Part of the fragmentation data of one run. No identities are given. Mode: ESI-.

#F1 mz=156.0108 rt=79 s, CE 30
m/z	RelativeIntensity (%)
78.9717	2.2
79.9794	1.7
92.0488	43.6
156.0107	100.0

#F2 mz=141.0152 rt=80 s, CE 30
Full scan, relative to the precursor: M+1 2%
m/z	RelativeIntensity (%)
113.9086	86.3
128.8031	100.0

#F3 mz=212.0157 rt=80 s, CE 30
m/z	RelativeIntensity (%)
92.0489	30.1
134.0266	5.3
136.0420	23.7
140.9999	31.1
146.0958	47.2
148.1115	100.0
156.0109	19.2

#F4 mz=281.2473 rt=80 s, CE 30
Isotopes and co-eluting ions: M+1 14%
m/z	RelativeIntensity (%)
136.3447	1.5
200.5238	2.9
281.2472	100.0

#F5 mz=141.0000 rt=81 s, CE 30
m/z	RelativeIntensity (%)
74.4118	80.0
93.1341	79.9
119.9055	81.0
121.8572	100.0

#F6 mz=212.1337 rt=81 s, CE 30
m/z	RelativeIntensity (%)
92.0489	32.0
134.0260	4.8
136.0420	23.9
140.9998	35.1
146.0958	45.2
148.1114	100.0
156.0107	23.4

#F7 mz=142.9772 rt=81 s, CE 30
m/z	RelativeIntensity (%)
76.7401	51.0
83.3105	61.6
87.1732	54.8
92.1810	48.9
107.6318	49.4
112.3812	51.5
142.9773	100.0

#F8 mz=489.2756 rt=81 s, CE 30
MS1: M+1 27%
m/z	RelativeIntensity (%)
283.1091	100.0
489.2772	1.5

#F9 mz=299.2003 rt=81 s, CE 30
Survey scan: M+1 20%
m/z	RelativeIntensity (%)
174.9908	0.8
217.0012	2.2
299.2001	100.0

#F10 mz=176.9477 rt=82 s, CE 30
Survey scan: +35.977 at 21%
m/z	RelativeIntensity (%)
94.9787	13.3
110.0676	1.1
156.9413	100.0
158.9369	8.8
174.9520	1.9
176.9471	17.8

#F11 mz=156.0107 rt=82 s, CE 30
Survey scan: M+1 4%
m/z	RelativeIntensity (%)
78.9717	1.8
79.9794	1.3
92.0489	48.3
99.0322	1.0
156.0108	100.0

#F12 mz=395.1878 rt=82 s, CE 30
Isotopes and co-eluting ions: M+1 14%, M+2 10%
m/z	RelativeIntensity (%)
155.9600	2.3
203.0176	3.1
299.2004	100.0
381.3296	2.8

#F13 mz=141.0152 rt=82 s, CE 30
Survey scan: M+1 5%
m/z	RelativeIntensity (%)
70.0990	47.6
76.9450	57.8
78.0229	41.5
78.1109	41.1
79.0369	54.2
83.8793	53.9
86.9083	49.8
101.0226	54.1
102.1284	47.3
113.1464	45.0
114.9756	48.2
137.9650	52.3
141.0190	100.0

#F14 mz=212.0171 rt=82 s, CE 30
m/z	RelativeIntensity (%)
92.0488	31.5
134.0264	6.1
136.0419	25.3
140.9997	30.9
146.0958	47.1
148.1114	100.0
156.0107	21.5

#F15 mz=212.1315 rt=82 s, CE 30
m/z	RelativeIntensity (%)
92.0489	32.4
134.0262	6.6
136.0418	20.4
140.9997	34.9
146.0958	47.5
148.1114	100.0
156.0107	23.9

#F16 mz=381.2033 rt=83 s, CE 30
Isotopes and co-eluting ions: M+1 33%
m/z	RelativeIntensity (%)
149.1703	1.3
217.0016	8.5
299.1698	1.4
299.2003	100.0
379.0799	1.3
381.2000	18.8

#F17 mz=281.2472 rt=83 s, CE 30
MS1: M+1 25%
m/z	RelativeIntensity (%)
84.3681	1.4
242.4016	1.5
281.2472	100.0

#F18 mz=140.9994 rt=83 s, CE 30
m/z	RelativeIntensity (%)
81.5429	95.9
97.7173	92.8
100.2860	100.0

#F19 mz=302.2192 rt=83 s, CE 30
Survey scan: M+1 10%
m/z	RelativeIntensity (%)
197.8291	6.2
258.2299	22.1
275.7335	5.1
302.2179	100.0

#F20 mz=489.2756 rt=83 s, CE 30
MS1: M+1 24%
m/z	RelativeIntensity (%)
283.1091	100.0
489.2738	3.1

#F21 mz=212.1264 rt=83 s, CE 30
m/z	RelativeIntensity (%)
92.0489	34.0
134.0266	5.2
136.0420	23.0
140.9998	34.2
146.0957	50.3
148.1115	100.0
156.0108	21.8
212.1231	10.3

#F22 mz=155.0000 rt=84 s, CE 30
m/z	RelativeIntensity (%)
154.9149	0.6
154.9456	100.0
154.9843	0.6

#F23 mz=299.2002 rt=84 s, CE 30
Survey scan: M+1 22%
m/z	RelativeIntensity (%)
216.9993	0.5
299.2001	100.0

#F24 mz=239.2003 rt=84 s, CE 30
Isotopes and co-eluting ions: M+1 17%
m/z	RelativeIntensity (%)
201.1443	0.5
221.1903	1.2
223.0265	0.5
239.2003	100.0

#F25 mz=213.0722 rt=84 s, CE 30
m/z	RelativeIntensity (%)
92.0488	16.9
93.0523	23.6
136.0419	17.6
137.0451	9.4
140.9999	16.1
142.0033	20.3
147.0992	47.1
148.1118	6.1
149.1149	100.0
156.0106	9.5
157.0141	16.8

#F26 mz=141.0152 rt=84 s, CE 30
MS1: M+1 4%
m/z	RelativeIntensity (%)
80.0641	90.5
132.9650	100.0

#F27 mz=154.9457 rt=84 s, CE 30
m/z	RelativeIntensity (%)
154.9456	100.0

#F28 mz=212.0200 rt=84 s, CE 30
m/z	RelativeIntensity (%)
92.0489	30.3
134.0264	6.3
136.0419	22.7
140.9998	36.7
146.0957	50.9
148.1115	100.0
156.0108	19.2

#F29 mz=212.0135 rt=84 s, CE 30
m/z	RelativeIntensity (%)
92.0489	26.0
134.0263	4.8
136.0419	18.0
140.9997	31.6
146.0957	45.7
148.1114	100.0
156.0107	22.4
212.0119	7.4

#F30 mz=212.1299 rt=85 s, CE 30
m/z	RelativeIntensity (%)
92.0488	32.3
134.0265	5.3
136.0419	22.4
140.9995	34.1
146.0957	45.0
148.1114	100.0
156.0107	23.2

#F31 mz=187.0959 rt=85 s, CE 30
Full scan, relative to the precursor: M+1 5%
m/z	RelativeIntensity (%)
97.0640	6.3
123.0795	1.3
125.0955	100.0
143.1060	1.6
169.0859	1.2
187.0960	63.4

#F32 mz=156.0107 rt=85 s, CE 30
m/z	RelativeIntensity (%)
78.9716	2.5
79.9796	1.8
92.0489	45.3
93.0327	1.0
156.0108	100.0

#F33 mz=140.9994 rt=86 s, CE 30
m/z	RelativeIntensity (%)
100.6615	75.0
104.1149	76.0
113.0817	82.5
131.5745	100.0

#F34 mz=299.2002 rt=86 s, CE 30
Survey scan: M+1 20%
m/z	RelativeIntensity (%)
167.0654	0.7
174.9909	2.9
184.0431	0.9
197.0092	3.5
217.0013	5.3
299.2001	100.0

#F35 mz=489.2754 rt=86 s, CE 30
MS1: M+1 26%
m/z	RelativeIntensity (%)
197.1274	4.8
283.0800	1.6
283.1090	100.0
304.2155	1.3
489.2701	3.3

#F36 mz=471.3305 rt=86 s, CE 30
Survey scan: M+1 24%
m/z	RelativeIntensity (%)
71.0122	5.2
72.9915	3.0
75.0071	26.2
85.0277	16.3
87.0071	4.5
113.0230	11.6
385.7121	2.1
471.3303	100.0

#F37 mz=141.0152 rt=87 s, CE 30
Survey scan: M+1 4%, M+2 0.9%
m/z	RelativeIntensity (%)
70.6660	72.7
102.4702	70.3
141.0188	100.0

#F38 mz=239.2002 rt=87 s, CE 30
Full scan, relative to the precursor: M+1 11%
m/z	RelativeIntensity (%)
73.0883	1.7
96.0904	2.0
163.1095	1.8
218.9038	4.2
223.0269	8.9
239.2003	100.0

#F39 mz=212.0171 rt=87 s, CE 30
m/z	RelativeIntensity (%)
92.0488	28.0
134.0262	6.7
136.0421	21.5
140.9997	31.4
146.0959	48.1
148.1114	100.0
156.0110	20.9

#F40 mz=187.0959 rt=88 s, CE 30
m/z	RelativeIntensity (%)
125.0954	100.0
125.8888	3.2
164.2150	2.8
187.0961	52.6

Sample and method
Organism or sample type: Homo sapiens
Instrument: Thermo Q Exactive Plus Orbitrap
Time: time point 20
Method: CSH, negative mode
Material: jejunum lumen supernatant
Sample: factor: Time point 20
Project: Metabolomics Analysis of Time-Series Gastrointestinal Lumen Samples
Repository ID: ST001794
